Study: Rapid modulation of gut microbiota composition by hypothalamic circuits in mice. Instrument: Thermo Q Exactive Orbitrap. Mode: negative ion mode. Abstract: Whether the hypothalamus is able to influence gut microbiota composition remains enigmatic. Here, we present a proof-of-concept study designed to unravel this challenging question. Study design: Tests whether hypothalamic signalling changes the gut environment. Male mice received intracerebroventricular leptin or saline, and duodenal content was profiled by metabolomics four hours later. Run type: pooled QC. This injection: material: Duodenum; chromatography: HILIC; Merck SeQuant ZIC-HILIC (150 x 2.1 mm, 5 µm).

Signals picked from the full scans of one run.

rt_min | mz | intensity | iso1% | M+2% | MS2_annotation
7.66 | 191.0205 | 1.5e6 | - | - | C6H7O7-
7.66 | 111.0101 | 1.4e6 | - | - |
7.66 | 236.0050 | 1.4e6 | 7 | - |
7.66 | 112.9891 | 1.0e6 | - | - |
7.66 | 91.0014 | 1.0e6 | - | - |
7.71 | 91.0044 | 1.4e8 | - | - |
7.71 | 301.0234 | 7.1e6 | - | - |
7.71 | 476.2780 | 4.8e6 | 28 | - | LPE 18:2, C23H44NO7P [M-H]-
7.71 | 132.8691 | 3.1e6 | - | - |
7.71 | 660.3428 | 1.1e6 | - | - |
7.71 | 281.0512 | 1.0e6 | 9 | - |
7.77 | 367.0520 | 1.6e6 | 15 | - |
7.82 | 175.0258 | 5.7e8 | 7 | 1 |
7.82 | 351.0574 | 8.1e7 | 12 | - | C12H15O12-
7.82 | 238.0207 | 1.3e7 | 7 | 2 |
7.82 | 480.3091 | 1.3e7 | 27 | - |
7.82 | 309.0462 | 8.1e6 | 11 | 3 |
7.82 | 289.0174 | 4.6e6 | 10 | 1 |
7.82 | 115.0050 | 3.7e6 | 3 | - |
7.82 | 478.2936 | 3.1e6 | 24 | - | LPE 18:1, C23H46NO7P [M-H]-
7.82 | 211.0021 | 2.7e6 | 8 | 33 |
7.82 | 628.3120 | 2.0e6 | - | - |
7.82 | 174.0179 | 1.0e6 | - | - |
7.87 | 452.2780 | 9.6e6 | 24 | - | LPE 16:0, C21H44NO7P [M-H]-
7.87 | 173.0101 | 5.5e6 | - | - |
7.87 | 219.0150 | 3.0e6 | 8 | - |
7.87 | 142.9997 | 2.9e6 | 5 | - |
7.93 | 91.0043 | 1.5e8 | 2 | - |
7.93 | 226.9969 | 2.9e6 | - | - |
7.93 | 195.0517 | 1.3e6 | - | - |
7.98 | 301.0235 | 8.6e6 | 8 | - |
7.98 | 314.2085 | 1.1e6 | - | - |
8.04 | 288.6194 | 5.3e6 | 26 | - |
8.04 | 578.2466 | 1.2e6 | - | - |
8.09 | 124.9927 | 3.4e7 | 2 | 5 |
8.09 | 250.9901 | 4.0e6 | - | - |
8.15 | 826.5623 | 4.9e6 | 50 | 27 |
8.15 | 382.1006 | 2.4e6 | 14 | - | C14H16N5O8-
8.15 | 854.5953 | 1.5e6 | 49 | 13 |
8.20 | 215.1405 | 1.7e6 | - | - |
8.20 | 385.2458 | 9.6e5 | 15 | - |
8.26 | 300.1929 | 4.3e6 | 14 | - |
8.26 | 179.0571 | 3.0e6 | 6 | 1 |
8.26 | 225.0621 | 2.7e6 | 7 | - |
8.32 | 164.0728 | 2.0e7 | - | - |
8.32 | 802.5627 | 5.1e6 | 46 | 15 |
8.32 | 830.5928 | 2.0e6 | 50 | 17 |
8.43 | 194.1042 | 4.7e7 | 7 | 1 |
8.48 | 157.0378 | 2.0e7 | - | - |
8.48 | 89.0251 | 5.3e6 | - | - |
8.48 | 295.6091 | 1.2e6 | 31 | - |
8.53 | 130.0886 | 4.7e6 | 6 | - |
8.53 | 371.2303 | 4.4e6 | 16 | - |
8.53 | 330.2036 | 4.2e6 | 17 | - |
8.53 | 286.1771 | 4.2e6 | 14 | - | C13H24N3O4-
8.53 | 357.2145 | 2.1e6 | 17 | - |
8.53 | 318.1495 | 2.0e6 | 15 | - |
8.53 | 427.2564 | 1.3e6 | 20 | - | C20H35N4O6-
8.53 | 383.2302 | 9.7e5 | 17 | - |
8.53 | 140.9874 | 9.4e5 | - | - |
8.53 | 261.1242 | 9.3e5 | 15 | - |
8.58 | 91.0044 | 1.6e8 | - | - |
8.58 | 133.0156 | 3.5e7 | 5 | 1 |
8.58 | 61.9883 | 4.9e6 | - | - |
8.58 | 364.1879 | 2.7e6 | 20 | - |
8.58 | 117.0207 | 2.6e6 | - | - |
8.58 | 105.0205 | 2.4e6 | 3 | - |
8.58 | 299.0984 | 1.8e6 | - | - |
8.58 | 358.1986 | 1.5e6 | 17 | - |
8.58 | 235.1092 | 1.2e6 | - | - |
8.58 | 115.0050 | 1.2e6 | 5 | - |
8.58 | 126.9372 | 1.1e6 | - | - |
8.58 | 514.2842 | 9.9e5 | 30 | - |
8.64 | 182.9895 | 2.5e7 | - | - |
8.64 | 228.9944 | 1.6e7 | 5 | - |
8.64 | 112.9870 | 8.8e6 | 2 | - |
8.64 | 283.0782 | 1.3e6 | - | - |
8.64 | 231.9320 | 1.3e6 | - | - |
8.64 | 254.0154 | 1.1e6 | - | - |
8.69 | 201.1253 | 9.0e6 | 8 | - |
8.69 | 387.2249 | 1.1e6 | - | - |
8.69 | 468.2826 | 9.5e5 | 23 | - |
8.74 | 91.0045 | 1.4e8 | 0 | - |
8.74 | 747.5668 | 6.7e6 | 44 | 10 |
8.74 | 80.9753 | 1.7e6 | - | - |
8.74 | 437.2173 | 1.6e6 | 17 | 25 |
8.74 | 401.2407 | 1.5e6 | 17 | - |
8.74 | 235.0728 | 1.5e6 | - | - |
8.74 | 366.1805 | 1.3e6 | 19 | 26 | C15H29ClN3O5-
8.74 | 316.1879 | 1.2e6 | - | - |
8.80 | 167.0222 | 4.5e7 | 5 | - |
8.80 | 288.6194 | 2.2e6 | 26 | - |
8.80 | 737.5384 | 1.8e6 | 43 | 36 |
8.85 | 414.2359 | 7.5e6 | 17 | - | C18H32N5O6-
8.85 | 450.2123 | 3.9e6 | 24 | 30 | C18H33ClN5O6-
8.85 | 235.1091 | 1.7e6 | - | - |
8.85 | 588.3309 | 1.4e6 | - | - |
8.85 | 91.0072 | 1.1e6 | 6 | - |
8.85 | 578.3021 | 9.9e5 | - | - |
8.90 | 217.0490 | 2.4e7 | 6 | 30 |
8.90 | 82.9724 | 9.3e6 | - | - |
8.90 | 175.0257 | 8.1e6 | 5 | 1 | C6H7O6-
8.90 | 226.9969 | 5.0e6 | 7 | - |
8.90 | 282.0842 | 2.2e6 | - | - |
8.90 | 181.0727 | 1.4e6 | - | - |
8.90 | 344.1830 | 1.4e6 | - | - |
8.90 | 415.2200 | 1.3e6 | - | - |
8.96 | 256.0595 | 3.2e7 | 8 | 31 |
8.96 | 80.9752 | 2.4e7 | - | - |
8.96 | 554.3025 | 5.6e6 | 26 | 28 |
8.96 | 231.1353 | 3.8e6 | - | - |
8.96 | 564.3311 | 3.1e6 | - | - | LPC 18:2, C26H50NO7P [M+HCOO]-
8.96 | 255.8222 | 1.9e6 | - | - |
8.96 | 357.0892 | 1.8e6 | 14 | - |
8.96 | 257.8192 | 1.8e6 | - | - |
8.96 | 132.8691 | 1.7e6 | - | - |
8.96 | 267.1114 | 1.5e6 | - | - |
8.96 | 72.9432 | 9.9e5 | - | - |
9.01 | 558.3342 | 1.3e7 | 26 | 29 |
9.01 | 568.3626 | 6.9e6 | - | - | LPC 18:0, C26H54NO7P [M+HCOO]-
9.01 | 556.3185 | 2.2e6 | 29 | 11 |
9.01 | 566.3471 | 1.3e6 | 27 | - |
9.07 | 530.3014 | 2.7e7 | 24 | 29 |
9.07 | 82.9723 | 2.0e7 | - | - |
9.07 | 540.3297 | 1.5e7 | 25 | - | LPC 16:0, C24H50NO7P [M+HCOO]-
9.07 | 265.1191 | 1.4e6 | - | - |
9.12 | 296.6171 | 6.6e7 | 31 | - |
9.12 | 594.2409 | 1.4e7 | 30 | 8 |
9.12 | 297.6148 | 4.0e6 | 32 | - |
9.12 | 148.0449 | 1.8e6 | - | - |
9.18 | 217.0488 | 1.9e7 | 6 | 31 |
9.18 | 245.0433 | 4.7e6 | 7 | 30 |
9.18 | 70.9462 | 3.1e6 | - | - |
9.18 | 184.0212 | 1.5e6 | - | - |
9.23 | 80.9753 | 7.1e7 | 0 | 53 |
9.23 | 87.9732 | 2.7e6 | - | - |
9.28 | 215.0335 | 1.7e8 | 7 | 32 |
9.28 | 225.0620 | 6.5e6 | 7 | - |
9.28 | 179.0570 | 4.1e6 | 6 | - |
9.28 | 146.0834 | 1.3e6 | - | - |
9.39 | 80.9753 | 9.6e7 | 0 | 39 |
9.39 | 70.9462 | 7.1e6 | - | - |
9.39 | 140.9771 | 5.5e6 | - | - |
9.39 | 142.9740 | 5.3e6 | - | - |
9.39 | 72.9433 | 4.9e6 | - | - |
9.39 | 195.9768 | 4.6e6 | - | - |
9.39 | 87.9732 | 3.8e6 | - | - |
9.39 | 193.9798 | 3.5e6 | - | - |
9.39 | 89.9704 | 2.8e6 | - | - |
9.39 | 197.9739 | 2.1e6 | - | - |
9.39 | 144.9711 | 1.8e6 | - | - |
9.39 | 123.9505 | 1.3e6 | - | - |
9.39 | 248.9793 | 1.0e6 | - | - |
9.44 | 125.9476 | 1.3e6 | - | - |
9.44 | 81.9786 | 1.0e6 | - | - |
9.44 | 199.0384 | 9.4e5 | - | - |
9.50 | 208.9352 | 2.3e6 | - | - |
9.50 | 80.9658 | 1.0e6 | - | - |
9.50 | 210.9322 | 9.4e5 | - | - |
9.55 | 160.8432 | 2.5e7 | - | - |
9.55 | 162.8402 | 2.4e7 | - | - |
9.55 | 187.1096 | 2.1e6 | 8 | - |
9.55 | 221.0936 | 1.8e6 | - | - |
9.55 | 289.0693 | 1.6e6 | 11 | 32 |
9.60 | 133.0155 | 5.9e7 | 4 | 1 |
9.60 | 61.9883 | 8.7e6 | - | - |
9.60 | 112.9870 | 8.3e6 | - | - |
9.60 | 226.9969 | 5.1e6 | 7 | 4 |
9.60 | 218.9657 | 3.7e6 | 4 | 29 |
9.60 | 115.0050 | 2.1e6 | - | - |
9.60 | 105.0205 | 1.6e6 | - | - |
9.60 | 293.1141 | 1.2e6 | - | - |
9.60 | 130.9585 | 1.1e6 | - | - |
9.60 | 208.9864 | 1.1e6 | 5 | 41 |
9.66 | 117.0207 | 3.6e6 | 5 | - |
9.66 | 231.1353 | 1.3e6 | 12 | - |
9.66 | 134.8662 | 1.2e6 | - | - |
9.66 | 126.9372 | 1.1e6 | - | - |
9.66 | 316.1515 | 9.6e5 | 12 | - |
9.71 | 164.8371 | 7.8e6 | - | - |
9.71 | 343.1989 | 3.2e6 | 13 | - |
9.71 | 379.1755 | 3.2e6 | 17 | 29 |
9.71 | 305.0180 | 2.6e6 | - | - |
9.71 | 132.8691 | 1.9e6 | - | - |
9.71 | 296.6169 | 1.9e6 | - | - |
9.71 | 258.1457 | 1.7e6 | 12 | - |
9.71 | 244.1303 | 1.5e6 | - | - |
9.71 | 594.2414 | 1.3e6 | 32 | - |
9.71 | 150.0241 | 1.2e6 | - | - |
9.77 | 160.8432 | 2.4e7 | 2 | 97 |
9.77 | 197.8087 | 1.1e7 | - | - |
9.77 | 195.8116 | 8.8e6 | 2 | - |
9.77 | 255.8222 | 7.3e6 | - | - |
9.77 | 257.8192 | 6.7e6 | - | - |
9.77 | 217.1198 | 4.9e6 | 8 | - |
9.77 | 199.8057 | 4.8e6 | 2 | 20 |
9.77 | 251.1037 | 2.9e6 | 13 | - |
9.77 | 259.8160 | 2.1e6 | - | - |
9.77 | 158.8478 | 1.6e6 | - | - |
9.82 | 91.0044 | 1.6e8 | 0 | 1 |
9.87 | 215.0336 | 9.9e7 | 7 | 32 |
9.87 | 225.0622 | 6.4e7 | 8 | 2 |
9.87 | 179.0571 | 3.9e7 | 6 | - |
9.87 | 89.0251 | 9.7e6 | 4 | - | C3H5O3-
9.87 | 242.0520 | 5.0e6 | 7 | - |
9.87 | 124.0086 | 4.8e6 | - | - |
9.87 | 161.0467 | 3.8e6 | 7 | 2 |
9.87 | 119.0363 | 2.9e6 | - | - |
9.87 | 113.0258 | 2.1e6 | - | - |
9.87 | 143.0361 | 2.0e6 | - | - |
9.87 | 259.1297 | 1.5e6 | - | - |
9.87 | 288.1563 | 1.5e6 | 10 | - |
9.93 | 180.0676 | 1.5e7 | 9 | - |
9.93 | 529.2619 | 1.3e6 | 22 | - |
9.93 | 322.1408 | 1.2e6 | - | - | C15H20N3O5-
10.03 | 162.0783 | 1.5e7 | 6 | - |
10.03 | 152.0495 | 5.5e6 | - | - |
10.03 | 154.0465 | 1.6e6 | 6 | - |
10.03 | 251.1036 | 1.0e6 | - | - |
10.14 | 197.8086 | 7.1e6 | - | - |
10.14 | 195.8115 | 5.3e6 | - | - |
10.14 | 199.8057 | 3.3e6 | 2 | - |
10.14 | 315.1673 | 1.3e6 | 12 | - |
10.14 | 351.1440 | 1.1e6 | 19 | - |
10.14 | 140.9873 | 1.0e6 | - | - |
10.19 | 82.9724 | 1.5e7 | - | - |
10.24 | 231.9320 | 1.3e7 | - | - |
10.24 | 82.9724 | 1.2e7 | - | - |
10.24 | 182.9975 | 7.8e6 | 4 | 5 |
10.24 | 101.0254 | 6.4e6 | - | - |
10.24 | 132.8691 | 1.8e6 | - | - |
10.30 | 160.8431 | 1.1e7 | 3 | 90 |
10.30 | 255.8221 | 3.5e6 | - | - |
10.30 | 257.8192 | 3.4e6 | - | - |
10.30 | 164.8371 | 3.0e6 | 3 | - |
10.30 | 117.0207 | 2.6e6 | - | - |
10.30 | 152.9970 | 2.5e6 | - | - |
10.30 | 337.0442 | 1.3e6 | - | - | C10H14N2O9P-
10.30 | 187.9426 | 1.3e6 | - | - |
10.30 | 232.9313 | 1.2e6 | 17 | - |
10.30 | 111.0213 | 1.1e6 | - | - |
10.30 | 259.8159 | 1.0e6 | - | - |
10.35 | 91.0044 | 1.9e8 | - | - |
10.35 | 80.9753 | 3.2e7 | - | - |
10.35 | 254.9816 | 6.2e6 | 6 | 5 |
10.35 | 185.0229 | 3.5e6 | - | - |
10.35 | 93.0087 | 1.7e6 | - | - |
10.35 | 173.0100 | 1.2e6 | - | - |
10.35 | 128.0366 | 9.6e5 | - | - |
10.40 | 173.0940 | 1.2e6 | - | - |
10.46 | 91.0015 | 1.3e6 | - | - |
10.46 | 135.0311 | 1.2e6 | - | - |
10.46 | 206.1039 | 9.1e5 | 9 | - |
10.51 | 366.0801 | 5.7e6 | - | - |
10.51 | 288.1563 | 1.3e6 | - | - |
10.67 | 118.9320 | 4.3e6 | - | - |
10.72 | 128.9609 | 1.9e8 | 2 | 8 |
10.72 | 296.8823 | 1.8e7 | 5 | 20 |
10.72 | 212.9215 | 1.5e7 | 3 | 14 |
10.72 | 380.8437 | 9.1e6 | 5 | 27 |
10.72 | 464.8046 | 3.6e6 | 7 | 37 |
10.72 | 548.7649 | 2.3e6 | 9 | 39 |
10.72 | 120.9290 | 1.5e6 | - | - |
10.72 | 632.7288 | 9.5e5 | 11 | 46 |
10.78 | 128.9558 | 1.2e6 | - | - |
10.88 | 91.0044 | 2.0e8 | 0 | 1 |
10.88 | 82.9723 | 2.3e6 | - | - |
10.88 | 291.9298 | 9.8e5 | - | - |
10.93 | 207.9693 | 1.2e7 | - | - |
10.93 | 124.0037 | 2.3e6 | - | - |
10.93 | 79.9572 | 1.8e6 | - | - |
10.99 | 124.0086 | 3.0e8 | 2 | 5 |
10.99 | 249.0222 | 3.6e7 | - | - | C4H13N2O6S2-
10.99 | 125.0080 | 2.4e6 | - | - |
10.99 | 125.0056 | 1.1e6 | - | - |
11.04 | 91.0043 | 2.0e8 | 0 | 1 |
11.04 | 92.0076 | 4.7e6 | - | - |
11.04 | 130.0521 | 1.0e6 | - | - |
11.09 | 387.1145 | 6.3e6 | 14 | - |
11.09 | 377.0857 | 2.4e6 | - | - |
11.09 | 160.0625 | 1.4e6 | - | - |
11.15 | 133.0155 | 8.5e7 | 4 | 1 | C4H5O5-
11.15 | 118.0523 | 8.4e7 | - | - |
11.15 | 123.0628 | 1.1e7 | - | - |
11.15 | 61.9883 | 4.7e6 | - | - |
11.15 | 135.0310 | 3.8e6 | 4 | 2 |
11.15 | 231.9318 | 3.5e6 | - | - |
11.15 | 331.1623 | 3.2e6 | - | - |
11.15 | 304.1513 | 2.5e6 | - | - | C12H22N3O6-
11.15 | 115.0049 | 2.0e6 | 5 | - |
11.15 | 274.1405 | 1.3e6 | - | - |
11.15 | 345.1781 | 1.1e6 | - | - |
11.15 | 126.9372 | 9.8e5 | - | - |
11.15 | 105.0204 | 9.2e5 | - | - |
11.20 | 191.0503 | 1.4e6 | - | - |
11.20 | 302.1357 | 1.2e6 | - | - |
11.25 | 93.0086 | 1.8e6 | - | - |
11.30 | 130.0634 | 1.2e8 | 5 | - |
11.30 | 88.0410 | 2.8e7 | 3 | - |
11.30 | 245.0433 | 1.6e7 | 6 | - | C6H14O8P-
11.30 | 261.1316 | 1.4e7 | - | - |
11.30 | 176.0685 | 3.5e6 | - | - |
11.30 | 82.9723 | 2.0e6 | - | - |
11.30 | 198.0503 | 1.4e6 | - | - |
11.30 | 131.0604 | 1.3e6 | - | - |
11.30 | 166.0398 | 9.9e5 | - | - |
11.36 | 110.9866 | 9.7e6 | - | - |
11.36 | 115.0050 | 1.1e6 | - | - |
11.41 | 159.0786 | 4.1e6 | - | - |
11.41 | 108.0136 | 3.2e6 | - | - |
11.52 | 146.0470 | 2.4e7 | 6 | - |
11.52 | 236.0155 | 1.0e7 | - | - |
11.52 | 214.0339 | 9.6e6 | - | - |
11.52 | 304.0026 | 5.5e6 | - | - |
11.52 | 80.9753 | 4.6e6 | - | - |
11.52 | 371.9903 | 3.5e6 | - | - |
11.52 | 168.0288 | 2.3e6 | - | - |
11.52 | 439.9776 | 2.2e6 | - | - |
11.57 | 112.9870 | 2.3e8 | 2 | 1 |
11.57 | 248.9606 | 5.5e7 | 4 | 2 |
11.57 | 180.9740 | 5.2e7 | 3 | 1 |
11.57 | 316.9482 | 3.4e7 | 5 | 2 |
11.57 | 384.9355 | 1.8e7 | 7 | 2 |
11.57 | 452.9226 | 1.1e7 | 8 | 3 |
11.57 | 520.9094 | 6.5e6 | 9 | 4 |
11.57 | 588.8976 | 4.7e6 | 9 | - |
11.57 | 656.8859 | 2.7e6 | - | - |
11.57 | 724.8741 | 1.5e6 | 12 | 5 |
11.63 | 306.0765 | 1.1e7 | 9 | - |
11.63 | 328.0585 | 9.3e6 | - | - |
11.63 | 396.0460 | 5.0e6 | - | - |
11.63 | 464.0331 | 1.9e6 | - | - |
11.63 | 346.0559 | 1.0e6 | - | - | adenosine 5'-monophosphate, C10H14N5O7P [M-H]-
11.68 | 225.0621 | 2.2e6 | 7 | - |
11.73 | 387.1145 | 1.2e6 | 14 | - |
11.79 | 91.0044 | 1.9e8 | - | - |
11.84 | 145.0630 | 1.9e7 | 5 | - |
11.84 | 213.0499 | 7.1e6 | - | - |
11.84 | 281.0364 | 2.5e6 | - | - |
11.84 | 349.0242 | 1.3e6 | - | - |
11.84 | 323.0286 | 9.8e5 | - | - |
11.84 | 417.0116 | 9.1e5 | - | - |
12.00 | 131.0475 | 2.2e7 | 5 | 1 |
12.00 | 104.0364 | 1.0e7 | - | - |
12.00 | 61.9883 | 2.5e6 | - | - |
12.00 | 189.0889 | 2.4e6 | - | - |
12.00 | 172.0237 | 2.1e6 | - | - |
12.00 | 199.0343 | 1.4e6 | - | - |
12.05 | 171.0074 | 5.5e6 | 3 | - |
12.05 | 92.0078 | 4.3e6 | - | - |
12.11 | 231.0183 | 1.5e7 | 5 | 4 |
12.11 | 132.0315 | 1.5e7 | 4 | 1 |
12.11 | 213.0080 | 2.6e6 | - | - |
12.11 | 149.0466 | 1.6e6 | - | - |
12.11 | 91.0074 | 1.4e6 | - | - |
12.11 | 137.0418 | 1.3e6 | - | - |
12.11 | 82.9724 | 9.5e5 | - | - |
12.21 | 89.0251 | 4.7e6 | - | - |
12.21 | 61.9883 | 4.0e6 | - | - |
12.21 | 219.0991 | 2.1e6 | - | - |
12.21 | 130.0886 | 1.8e6 | 6 | - |
12.21 | 225.0621 | 1.5e6 | 6 | - |
12.21 | 163.0260 | 1.5e6 | - | - |
12.21 | 111.0213 | 1.4e6 | - | - |
12.21 | 179.0571 | 1.0e6 | 6 | - |
12.32 | 359.1686 | 1.2e6 | - | - |
12.37 | 261.0283 | 1.5e6 | - | - | C6H13O9S-
12.48 | 61.9883 | 4.4e6 | - | - |
12.48 | 175.0733 | 2.7e6 | 5 | - |
12.54 | 91.0018 | 1.7e6 | - | - |
12.59 | 91.0044 | 1.9e8 | - | - |
12.59 | 174.0894 | 1.3e7 | 5 | - |
12.59 | 131.0838 | 2.9e6 | - | - |
12.59 | 237.0844 | 1.1e6 | - | - |
12.70 | 91.0044 | 2.0e8 | - | - |
12.75 | 214.0494 | 4.4e7 | 5 | 1 |
12.86 | 133.0155 | 2.9e7 | 4 | 1 | C4H5O5-
12.86 | 261.0284 | 4.8e6 | - | - | C6H13O9S-
12.86 | 549.1660 | 1.1e6 | 17 | 5 |
12.91 | 96.9705 | 3.4e6 | - | - |
12.91 | 273.0378 | 1.1e6 | - | - | C7H14O9P-
12.96 | 231.9319 | 2.0e6 | - | - |
13.02 | 195.0517 | 2.1e6 | 7 | 1 | C6H12O7 [M-H]-
13.02 | 205.0835 | 1.8e6 | 7 | - |
13.02 | 245.9843 | 1.1e6 | 4 | - |
13.02 | 132.0315 | 9.2e5 | - | - |
13.02 | 216.0994 | 9.1e5 | - | - |
13.07 | 61.9883 | 4.7e6 | - | - |
13.29 | 80.9753 | 1.5e6 | - | - |
13.29 | 267.1459 | 9.7e5 | - | - |
13.39 | 92.0077 | 4.5e6 | - | - |
13.45 | 302.1013 | 7.9e7 | 10 | 2 |
13.45 | 242.0803 | 8.2e6 | 7 | - | C7H17NO6P-
13.45 | 559.2046 | 4.9e6 | 19 | - |
13.55 | 91.0044 | 2.0e8 | - | - |
13.55 | 93.0086 | 1.9e6 | - | - |
13.55 | 386.0334 | 1.2e6 | 12 | - |
13.60 | 161.0578 | 1.0e6 | - | - |
13.82 | 80.9753 | 1.3e6 | - | - |
13.93 | 91.0015 | 1.5e6 | - | - |
